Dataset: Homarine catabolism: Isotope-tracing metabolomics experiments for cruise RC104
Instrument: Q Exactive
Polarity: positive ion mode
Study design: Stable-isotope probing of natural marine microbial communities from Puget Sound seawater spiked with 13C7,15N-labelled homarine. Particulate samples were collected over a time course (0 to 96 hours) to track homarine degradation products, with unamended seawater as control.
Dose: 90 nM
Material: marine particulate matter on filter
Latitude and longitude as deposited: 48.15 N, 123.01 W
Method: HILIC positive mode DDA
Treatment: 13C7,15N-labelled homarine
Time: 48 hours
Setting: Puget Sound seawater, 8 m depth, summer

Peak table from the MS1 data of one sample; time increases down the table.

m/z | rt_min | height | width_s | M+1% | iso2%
198.0985 | 6.96 | 1.1e4 | 20 | - | -
240.1090 | 6.99 | 7.8e3 | 12 | - | -
140.0495 | 7.01 | 6.0e4 | 23 | 16 | 16
230.0593 | 7.01 | 1.6e4 | 25 | - | -
195.1226 | 7.01 | 1.1e4 | 15 | - | -
141.0465 | 7.04 | 2.0e4 | 25 | - | -
140.0431 | 7.04 | 1.9e4 | 17 | - | -
183.1007 | 7.04 | 1.8e4 | 22 | - | -
185.1074 | 7.04 | 9.7e3 | 22 | - | -
158.1539 | 7.04 | 9.3e3 | 58 | - | -
175.0016 | 7.06 | 1.6e4 | 20 | - | -
143.0533 | 7.06 | 1.1e4 | 30 | - | -
215.0886 | 7.06 | 1.0e4 | 35 | - | -
110.0352 | 7.06 | 9.8e3 | 26 | - | -
253.1181 | 7.06 | 8.0e3 | 58 | - | -
205.1547 | 7.06 | 7.8e3 | 42 | - | -
157.0832 | 7.09 | 3.5e4 | 16 | - | -
204.1285 | 7.11 | 6.1e4 | 7 | - | -
99.0557 | 7.11 | 2.8e4 | 28 | - | -
196.1080 | 7.11 | 2.3e4 | 10 | - | -
150.0774 | 7.11 | 1.8e4 | 19 | - | -
142.0863 | 7.11 | 1.5e4 | 60 | - | -
132.0655 | 7.11 | 9.7e3 | 51 | - | -
94.5461 | 7.13 | 2.5e4 | 20 | - | -
250.0796 | 7.13 | 1.3e4 | 22 | - | -
228.0977 | 7.16 | 7.8e4 | 20 | 11 | -
139.0726 | 7.16 | 4.6e4 | 19 | - | -
95.0495 | 7.16 | 1.5e4 | 23 | - | -
144.9274 | 7.18 | 3.4e4 | 96 | - | -
222.1487 | 7.18 | 1.8e4 | 18 | - | -
212.0327 | 7.18 | 1.0e4 | 69 | - | -
125.0598 | 7.18 | 9.6e3 | 32 | - | -
208.0637 | 7.18 | 8.8e3 | 23 | - | -
140.0106 | 7.21 | 1.6e4 | 33 | - | -
223.0340 | 7.21 | 1.3e4 | 24 | - | -
294.1922 | 7.21 | 9.6e3 | 30 | - | -
245.0160 | 7.21 | 8.0e3 | 26 | - | -
115.0607 | 7.23 | 1.4e4 | 15 | - | -
196.0637 | 7.23 | 1.3e4 | 14 | - | -
126.1027 | 7.23 | 1.1e4 | 27 | - | -
216.0436 | 7.23 | 8.7e3 | 17 | - | -
109.0763 | 7.25 | 4.2e4 | 23 | - | -
263.1109 | 7.25 | 8.8e3 | 13 | - | -
106.9719 | 7.28 | 8.5e3 | 68 | - | -
108.0685 | 7.28 | 8.3e3 | 29 | - | -
231.9290 | 7.30 | 1.4e4 | 54 | - | -
131.1624 | 7.30 | 9.5e3 | 52 | - | -
196.0803 | 7.30 | 9.3e3 | 78 | - | -
361.1601 | 7.30 | 9.0e3 | 26 | - | -
213.0943 | 7.30 | 8.8e3 | 21 | - | -
84.0579 | 7.32 | 2.7e4 | 18 | - | -
338.1601 | 7.32 | 2.0e4 | 17 | - | -
286.1412 | 7.32 | 2.0e4 | 10 | - | -
157.0284 | 7.32 | 1.2e4 | 24 | - | -
188.9415 | 7.32 | 8.6e3 | 42 | - | -
131.0815 | 7.32 | 8.2e3 | 33 | - | -
168.9459 | 7.34 | 8.4e3 | 70 | - | -
98.9846 | 7.37 | 3.4e4 | 34 | - | -
236.1644 | 7.37 | 3.0e4 | 20 | - | -
227.1025 | 7.37 | 2.4e4 | 23 | - | -
314.1802 | 7.37 | 9.3e3 | 10 | - | -
170.1287 | 7.37 | 8.7e3 | 40 | - | -
201.0522 | 7.39 | 5.1e4 | 27 | - | -
115.0608 | 7.39 | 4.4e4 | 7 | - | -
148.0967 | 7.39 | 3.5e4 | 22 | - | -
286.1414 | 7.39 | 3.4e4 | 16 | - | -
340.1547 | 7.39 | 2.2e4 | 17 | - | -
229.1216 | 7.39 | 2.0e4 | 16 | - | -
77.0733 | 7.39 | 1.9e4 | 15 | - | -
85.0514 | 7.39 | 1.7e4 | 20 | - | -
226.1072 | 7.39 | 1.3e4 | 28 | - | -
208.0967 | 7.39 | 1.2e4 | 15 | - | -
162.9290 | 7.39 | 1.2e4 | 44 | - | -
95.0494 | 7.39 | 1.2e4 | 17 | - | -
223.0964 | 7.39 | 1.1e4 | 29 | - | -
355.3679 | 7.39 | 1.1e4 | 48 | - | -
117.0660 | 7.39 | 9.7e3 | 77 | - | -
195.1224 | 7.39 | 9.4e3 | 21 | - | -
110.0603 | 7.39 | 9.3e3 | 27 | - | -
283.1286 | 7.42 | 5.0e4 | 24 | 16 | -
151.1440 | 7.42 | 3.4e4 | 11 | - | -
172.0967 | 7.42 | 1.8e4 | 55 | - | -
197.0920 | 7.42 | 1.4e4 | 37 | - | -
104.1073 | 7.42 | 1.3e4 | 31 | - | -
339.1407 | 7.42 | 7.9e3 | 14 | - | -
251.1025 | 7.44 | 1.9e4 | 22 | - | -
270.1208 | 7.44 | 1.5e4 | 27 | - | -
150.1124 | 7.44 | 1.4e4 | 25 | - | -
238.1157 | 7.47 | 2.7e4 | 13 | - | -
246.1100 | 7.47 | 9.8e3 | 28 | - | -
180.1018 | 7.47 | 7.7e3 | 77 | - | -
226.1036 | 7.49 | 9.0e3 | 32 | - | -
223.0936 | 7.51 | 4.4e4 | 11 | - | -
117.0549 | 7.51 | 2.5e4 | 16 | - | -
213.0933 | 7.51 | 9.5e3 | 25 | - | -
94.0404 | 7.51 | 9.1e3 | 24 | - | -
88.1126 | 7.51 | 8.9e3 | 45 | - | -
122.9699 | 7.51 | 8.5e3 | 31 | - | -
134.0325 | 7.54 | 4.9e4 | 18 | - | -
115.0545 | 7.54 | 3.0e4 | 20 | - | -
211.1076 | 7.54 | 2.9e4 | 35 | - | -
236.1242 | 7.54 | 2.0e4 | 20 | - | -
206.0250 | 7.54 | 1.2e4 | 85 | - | -
87.1003 | 7.54 | 1.2e4 | 16 | - | -
115.0608 | 7.56 | 6.8e4 | 14 | - | -
133.0989 | 7.56 | 2.4e4 | 20 | - | -
176.0859 | 7.56 | 1.2e4 | 21 | - | -
170.1035 | 7.56 | 1.2e4 | 17 | - | -
165.0634 | 7.56 | 1.1e4 | 8 | - | -
181.1628 | 7.56 | 8.3e3 | 14 | - | -
168.0654 | 7.58 | 1.5e4 | 17 | - | -
234.0562 | 7.58 | 1.2e4 | 26 | - | -
158.1175 | 7.58 | 1.2e4 | 25 | - | -
135.1056 | 7.58 | 1.1e4 | 21 | - | -
157.1699 | 7.58 | 9.2e3 | 77 | - | -
162.1124 | 7.60 | 7.7e4 | 38 | 9 | -
235.0902 | 7.60 | 2.2e4 | 18 | - | -
95.0492 | 7.60 | 1.4e4 | 11 | - | -
103.9559 | 7.60 | 9.8e3 | 54 | - | -
277.1507 | 7.63 | 9.1e3 | 13 | - | -
165.1385 | 7.63 | 8.4e3 | 14 | - | -
103.0869 | 7.65 | 1.9e4 | 157 | - | -
111.0394 | 7.65 | 1.3e4 | 27 | - | -
134.1086 | 7.65 | 1.1e4 | 8 | - | -
94.5459 | 7.68 | 4.1e4 | 32 | - | -
189.1233 | 7.68 | 3.8e4 | 20 | - | -
112.0872 | 7.68 | 1.6e4 | 72 | - | -
142.0542 | 7.68 | 1.0e4 | 19 | - | -
372.1859 | 7.70 | 9.7e3 | 13 | - | -
192.1229 | 7.72 | 2.5e4 | 23 | - | -
215.0888 | 7.72 | 1.5e4 | 33 | - | -
60.0581 | 7.72 | 1.2e4 | 32 | - | -
118.1092 | 7.74 | 3.0e4 | 7 | - | -
169.0970 | 7.74 | 1.0e4 | 17 | - | -
371.3263 | 7.74 | 8.4e3 | 8 | - | -
190.0895 | 7.77 | 6.6e4 | 16 | - | -
186.9439 | 7.77 | 4.7e4 | 108 | - | -
78.9563 | 7.77 | 1.9e4 | 81 | - | -
195.9743 | 7.77 | 1.2e4 | 37 | - | -
166.0498 | 7.77 | 1.1e4 | 46 | - | -
82.0143 | 7.79 | 4.6e4 | 25 | - | -
118.2055 | 7.79 | 2.4e4 | 23 | - | -
137.0266 | 7.79 | 2.3e4 | 30 | - | -
182.1175 | 7.79 | 1.4e4 | 17 | - | -
165.0638 | 7.79 | 1.2e4 | 17 | - | -
91.0421 | 7.79 | 1.2e4 | 10 | - | -
217.0887 | 7.79 | 1.0e4 | 85 | - | -
256.0586 | 7.79 | 1.0e4 | 15 | - | -
118.1098 | 7.81 | 7.7e4 | 9 | - | -
161.0920 | 7.81 | 3.0e4 | 60 | - | -
207.0589 | 7.81 | 2.1e4 | 99 | - | -
155.9818 | 7.81 | 1.4e4 | 14 | - | -
208.0931 | 7.81 | 1.3e4 | 7 | - | -
237.9871 | 7.81 | 1.3e4 | 16 | - | -
226.9364 | 7.81 | 1.1e4 | 49 | - | -
195.1224 | 7.81 | 1.1e4 | 19 | - | -
176.0917 | 7.81 | 1.0e4 | 41 | - | -
199.0413 | 7.81 | 9.6e3 | 29 | - | -
198.1124 | 7.81 | 8.9e3 | 57 | - | -
118.0618 | 7.83 | 5.9e4 | 5 | - | -
329.2795 | 7.83 | 2.1e4 | 35 | - | -
118.1538 | 7.83 | 2.1e4 | 7 | - | -
208.1000 | 7.83 | 1.7e4 | 14 | - | -
95.0496 | 7.83 | 1.4e4 | 6 | - | -
244.1178 | 7.83 | 9.8e3 | 75 | - | -
118.0721 | 7.85 | 2.8e4 | 5 | - | -
121.0939 | 7.85 | 2.2e4 | 18 | - | -
274.0567 | 7.85 | 2.1e4 | 101 | - | -
83.0562 | 7.85 | 2.1e4 | 43 | - | -
125.0447 | 7.85 | 1.7e4 | 10 | - | -
82.5376 | 7.85 | 1.6e4 | 13 | - | -
203.9556 | 7.85 | 1.2e4 | 48 | - | -
62.9824 | 7.87 | 4.8e4 | 108 | - | -
117.7561 | 7.87 | 4.4e4 | 17 | - | -
84.0579 | 7.87 | 3.5e4 | 34 | - | -
112.0760 | 7.87 | 1.4e4 | 9 | - | -
161.9987 | 7.87 | 1.4e4 | 16 | - | -
187.1440 | 7.87 | 1.1e4 | 91 | - | -
117.9664 | 7.89 | 5.4e4 | 5 | - | -
124.1002 | 7.89 | 4.5e4 | 17 | - | -
140.0681 | 7.89 | 2.9e4 | 17 | - | -
124.0039 | 7.89 | 2.6e4 | 65 | - | -
235.1650 | 7.89 | 2.6e4 | 12 | - | -
83.0657 | 7.89 | 2.0e4 | 14 | - | -
175.1157 | 7.89 | 1.7e4 | 14 | - | -
89.0714 | 7.89 | 1.7e4 | 56 | - | -
107.0607 | 7.89 | 1.6e4 | 35 | - | -
116.0709 | 7.89 | 1.6e4 | 32 | - | -
301.9839 | 7.89 | 1.2e4 | 12 | - | -
63.0641 | 7.89 | 1.1e4 | 32 | - | -
74.0607 | 7.94 | 2.4e4 | 14 | - | -
102.0553 | 7.94 | 2.0e4 | 22 | - | -
95.0859 | 7.94 | 1.8e4 | 20 | - | -
199.0928 | 7.94 | 1.8e4 | 14 | - | -
199.1804 | 7.94 | 1.3e4 | 43 | - | -
233.9146 | 7.94 | 1.1e4 | 42 | - | -
178.1297 | 7.96 | 4.9e4 | 13 | - | -
94.5460 | 7.96 | 4.7e4 | 21 | - | -
118.1041 | 7.96 | 4.4e4 | 10 | - | -
155.0813 | 7.96 | 2.4e4 | 23 | - | -
118.1049 | 7.96 | 2.1e4 | 17 | - | -
213.0942 | 7.96 | 1.6e4 | 22 | - | -
275.0985 | 7.96 | 1.3e4 | 40 | - | -
182.0845 | 7.96 | 1.2e4 | 39 | - | -
288.2893 | 7.96 | 9.7e3 | 37 | - | -
183.0763 | 7.98 | 6.5e4 | 16 | - | -
231.0283 | 7.98 | 5.1e4 | 27 | - | -
170.9697 | 7.98 | 4.8e4 | 27 | - | -
137.9838 | 7.98 | 2.2e4 | 18 | - | -
118.1216 | 7.98 | 2.1e4 | 21 | - | -
73.5324 | 7.98 | 1.9e4 | 17 | - | -
68.0502 | 7.98 | 1.5e4 | 23 | - | -
215.0888 | 7.98 | 1.5e4 | 24 | - | -
202.9179 | 7.98 | 1.4e4 | 64 | - | -
118.1207 | 7.98 | 1.3e4 | 8 | - | -
355.3678 | 7.98 | 1.1e4 | 16 | - | -
336.3258 | 7.98 | 9.3e3 | 54 | - | -
61.0404 | 8.01 | 6.6e4 | 20 | - | -
118.1089 | 8.01 | 4.1e4 | 5 | - | -
140.0211 | 8.01 | 2.7e4 | 129 | - | -
229.9942 | 8.01 | 2.6e4 | 25 | - | -
118.1770 | 8.01 | 2.5e4 | 16 | - | -
209.0518 | 8.01 | 2.4e4 | 97 | - | -
165.0637 | 8.01 | 2.0e4 | 16 | - | -
269.9740 | 8.01 | 1.6e4 | 12 | - | -
247.0058 | 8.01 | 1.6e4 | 7 | - | -
147.9836 | 8.01 | 1.5e4 | 36 | - | -
82.0531 | 8.01 | 1.2e4 | 72 | - | -
94.0530 | 8.01 | 1.0e4 | 11 | - | -
244.1906 | 8.01 | 8.7e3 | 13 | - | -
88.0955 | 8.03 | 3.4e4 | 210 | - | -
145.9854 | 8.03 | 2.2e4 | 145 | - | -
213.0943 | 8.03 | 9.6e3 | 13 | - | -
154.0862 | 8.03 | 9.5e3 | 15 | - | -
191.1106 | 8.05 | 2.4e4 | 67 | - | -
111.0443 | 8.05 | 2.1e4 | 30 | - | -
153.0536 | 8.05 | 1.8e4 | 10 | - | -
232.0290 | 8.05 | 1.2e4 | 13 | - | -
245.0954 | 8.05 | 9.5e3 | 13 | - | -
100.0793 | 8.07 | 1.7e4 | 29 | - | -
94.5462 | 8.09 | 6.0e4 | 19 | - | -
256.1289 | 8.09 | 2.8e4 | 19 | - | -
96.0448 | 8.09 | 2.2e4 | 19 | - | -
119.0604 | 8.11 | 2.5e4 | 16 | - | -
193.0203 | 8.11 | 1.2e4 | 19 | - | -
271.0079 | 8.11 | 1.0e4 | 47 | - | -
206.0965 | 8.13 | 5.2e4 | 18 | - | -
148.0966 | 8.13 | 3.4e4 | 15 | - | -
191.1389 | 8.13 | 2.0e4 | 43 | - | -
203.1389 | 8.13 | 1.6e4 | 16 | - | -
184.1331 | 8.13 | 1.5e4 | 40 | - | -
125.0710 | 8.13 | 1.3e4 | 18 | - | -
148.0425 | 8.13 | 1.3e4 | 18 | - | -
270.1480 | 8.13 | 1.1e4 | 83 | - | -
142.0862 | 8.13 | 9.9e3 | 27 | - | -
176.0916 | 8.16 | 4.4e4 | 21 | - | -
231.1337 | 8.16 | 4.1e4 | 22 | - | -
73.5324 | 8.16 | 2.2e4 | 36 | - | -
258.1446 | 8.16 | 1.2e4 | 19 | - | -
324.2165 | 8.16 | 1.1e4 | 11 | - | -
182.0811 | 8.16 | 9.7e3 | 19 | - | -
228.9602 | 8.16 | 8.4e3 | 15 | - | -
164.0566 | 8.18 | 3.2e4 | 11 | - | -
161.1000 | 8.18 | 2.8e4 | 10 | - | -
141.0310 | 8.18 | 2.8e4 | 25 | - | -
178.0722 | 8.18 | 1.2e4 | 13 | - | -
245.1493 | 8.18 | 8.8e3 | 13 | - | -
186.1852 | 8.18 | 8.5e3 | 42 | - | -
314.1455 | 8.20 | 3.8e4 | 20 | - | -
133.0317 | 8.20 | 3.7e4 | 16 | - | -
84.0813 | 8.20 | 8.4e3 | 18 | - | -
234.0721 | 8.20 | 7.8e3 | 27 | - | -
269.0877 | 8.23 | 7.1e4 | 17 | 20 | -
82.0143 | 8.23 | 5.9e4 | 31 | - | -
291.0694 | 8.23 | 2.1e4 | 19 | - | -
138.0427 | 8.23 | 1.1e4 | 13 | - | -
164.9812 | 8.23 | 9.8e3 | 11 | - | -
289.1754 | 8.23 | 9.5e3 | 24 | - | -
206.1021 | 8.23 | 8.7e3 | 13 | - | -
193.1334 | 8.23 | 7.8e3 | 11 | - | -
123.0072 | 8.25 | 2.0e4 | 46 | - | -
150.1124 | 8.25 | 7.9e3 | 11 | - | -
148.0392 | 8.27 | 9.3e3 | 43 | - | -
279.1589 | 8.30 | 1.1e4 | 50 | - | -
315.3003 | 8.30 | 9.0e3 | 11 | - | -
71.0691 | 8.30 | 8.7e3 | 57 | - | -
207.1702 | 8.32 | 3.5e4 | 18 | - | -
84.0579 | 8.32 | 3.0e4 | 27 | - | -
226.1035 | 8.32 | 1.1e4 | 58 | - | -
158.1175 | 8.32 | 9.3e3 | 13 | - | -
165.0639 | 8.34 | 2.2e4 | 18 | - | -
203.9555 | 8.34 | 8.6e3 | 32 | - | -
328.9776 | 8.34 | 7.7e3 | 30 | - | -
120.9723 | 8.37 | 5.9e4 | 98 | - | -
206.1209 | 8.37 | 1.4e4 | 17 | - | -
110.0603 | 8.37 | 9.7e3 | 44 | - | -
199.1050 | 8.39 | 1.2e4 | 21 | - | -
243.2066 | 8.39 | 1.1e4 | 25 | - | -
201.0249 | 8.39 | 8.1e3 | 16 | - | -
138.0847 | 8.39 | 8.0e3 | 16 | - | -
160.1080 | 8.42 | 5.8e4 | 20 | - | -
139.0517 | 8.42 | 3.6e4 | 9 | - | -
155.9818 | 8.42 | 2.2e4 | 36 | - | -
189.1597 | 8.42 | 2.1e4 | 24 | - | -
215.0887 | 8.42 | 1.2e4 | 18 | - | -
220.9899 | 8.42 | 7.7e3 | 16 | - | -
212.1393 | 8.44 | 9.7e3 | 18 | - | -
133.0760 | 8.44 | 8.0e3 | 17 | - | -
176.1280 | 8.46 | 5.8e4 | 8 | - | -
138.0445 | 8.46 | 4.0e4 | 13 | - | -
196.1080 | 8.46 | 1.3e4 | 17 | - | -
87.0558 | 8.46 | 8.7e3 | 14 | - | -
299.1598 | 8.46 | 7.9e3 | 13 | - | -
76.0763 | 8.49 | 5.3e4 | 6 | - | -
138.0651 | 8.49 | 3.4e4 | 14 | - | -
83.0657 | 8.49 | 2.0e4 | 33 | - | -
144.0761 | 8.49 | 1.8e4 | 6 | - | -
168.0253 | 8.49 | 1.4e4 | 96 | - | -
180.1090 | 8.49 | 1.3e4 | 24 | - | -
174.1236 | 8.49 | 1.0e4 | 20 | - | -
143.0664 | 8.49 | 1.0e4 | 31 | - | -
121.9732 | 8.49 | 8.5e3 | 32 | - | -
202.1800 | 8.49 | 7.9e3 | 21 | - | -
156.9906 | 8.51 | 3.9e4 | 94 | - | -
205.0971 | 8.51 | 3.7e4 | 28 | - | -
159.0916 | 8.51 | 2.2e4 | 21 | - | -
208.1001 | 8.51 | 1.7e4 | 26 | - | -
123.0489 | 8.51 | 1.5e4 | 30 | - | -
231.9828 | 8.51 | 1.1e4 | 32 | - | -
195.1224 | 8.51 | 1.1e4 | 16 | - | -
201.0389 | 8.51 | 9.4e3 | 35 | - | -
164.0800 | 8.51 | 9.2e3 | 17 | - | -
140.0042 | 8.51 | 8.5e3 | 39 | - | -
82.0143 | 8.53 | 6.2e4 | 14 | - | -
197.0083 | 8.53 | 5.5e4 | 46 | - | -
165.0638 | 8.53 | 2.6e4 | 11 | - | -
188.0705 | 8.53 | 2.6e4 | 24 | - | -
96.9577 | 8.53 | 1.0e4 | 32 | - | -
236.9531 | 8.53 | 9.7e3 | 25 | - | -
185.0770 | 8.56 | 2.0e4 | 61 | - | -
195.9743 | 8.56 | 1.6e4 | 46 | - | -
437.9963 | 8.56 | 1.3e4 | 31 | - | -
244.9344 | 8.56 | 1.1e4 | 20 | - | -
226.1072 | 8.56 | 9.7e3 | 61 | - | -
130.9665 | 8.56 | 9.5e3 | 31 | - | -
144.0782 | 8.56 | 9.5e3 | 9 | - | -
222.9524 | 8.56 | 9.0e3 | 29 | - | -
101.0794 | 8.56 | 7.9e3 | 25 | - | -
219.9892 | 8.58 | 2.1e4 | 32 | - | -
241.0187 | 8.58 | 1.2e4 | 38 | - | -
237.9872 | 8.60 | 3.1e4 | 31 | - | -
165.0639 | 8.60 | 2.4e4 | 6 | - | -
159.0764 | 8.60 | 1.5e4 | 26 | - | -
204.1053 | 8.60 | 1.4e4 | 24 | - | -
179.9967 | 8.60 | 1.3e4 | 41 | - | -
222.0971 | 8.60 | 1.3e4 | 30 | - | -
137.9802 | 8.60 | 1.2e4 | 47 | - | -
122.9699 | 8.60 | 9.4e3 | 41 | - | -
257.1527 | 8.63 | 6.1e4 | 109 | - | -
175.1077 | 8.63 | 5.2e4 | 30 | - | -
158.1651 | 8.63 | 4.7e4 | 202 | - | -
267.9762 | 8.63 | 2.0e4 | 40 | - | -
356.1912 | 8.63 | 1.8e4 | 14 | - | -
223.0208 | 8.63 | 1.4e4 | 17 | - | -
266.0745 | 8.63 | 1.1e4 | 17 | - | -
215.0881 | 8.63 | 1.1e4 | 15 | - | -
116.0578 | 8.63 | 1.0e4 | 14 | - | -
313.0000 | 8.65 | 5.4e4 | 42 | 28 | -
183.0284 | 8.65 | 4.7e4 | 46 | 19 | -
221.0232 | 8.65 | 3.4e4 | 36 | - | -
225.0205 | 8.65 | 3.1e4 | 52 | - | -
84.0579 | 8.65 | 2.5e4 | 10 | - | -
186.0760 | 8.65 | 1.3e4 | 33 | - | -
186.1124 | 8.65 | 1.2e4 | 48 | - | -
227.0180 | 8.65 | 1.2e4 | 40 | - | -
222.0240 | 8.65 | 1.0e4 | 24 | - | -
208.0930 | 8.65 | 9.9e3 | 42 | - | -
396.9697 | 8.65 | 9.8e3 | 31 | - | -
151.0115 | 8.65 | 9.4e3 | 35 | - | -
199.0059 | 8.65 | 9.2e3 | 42 | - | -
231.1450 | 8.65 | 9.1e3 | 15 | - | -
267.1549 | 8.65 | 8.6e3 | 22 | - | -
102.0553 | 8.65 | 8.1e3 | 26 | - | -
266.0834 | 8.65 | 8.0e3 | 10 | - | -
195.1225 | 8.65 | 8.0e3 | 8 | - | -
245.1493 | 8.65 | 7.8e3 | 27 | - | -
197.1144 | 8.67 | 6.5e4 | 7 | - | -
163.0327 | 8.67 | 4.4e4 | 67 | - | -
223.9865 | 8.67 | 2.0e4 | 35 | - | -
166.0498 | 8.67 | 1.8e4 | 63 | - | -
239.9847 | 8.67 | 1.3e4 | 38 | - | -
303.9588 | 8.67 | 1.1e4 | 36 | - | -
182.0314 | 8.70 | 4.5e4 | 46 | - | -
275.0908 | 8.70 | 3.2e4 | 72 | - | -
199.0413 | 8.70 | 3.1e4 | 41 | - | -
159.1572 | 8.70 | 1.9e4 | 31 | - | -
204.0866 | 8.70 | 1.8e4 | 29 | - | -
169.0971 | 8.70 | 1.7e4 | 19 | - | -
113.0478 | 8.70 | 1.4e4 | 14 | - | -
238.9879 | 8.70 | 1.4e4 | 14 | - | -
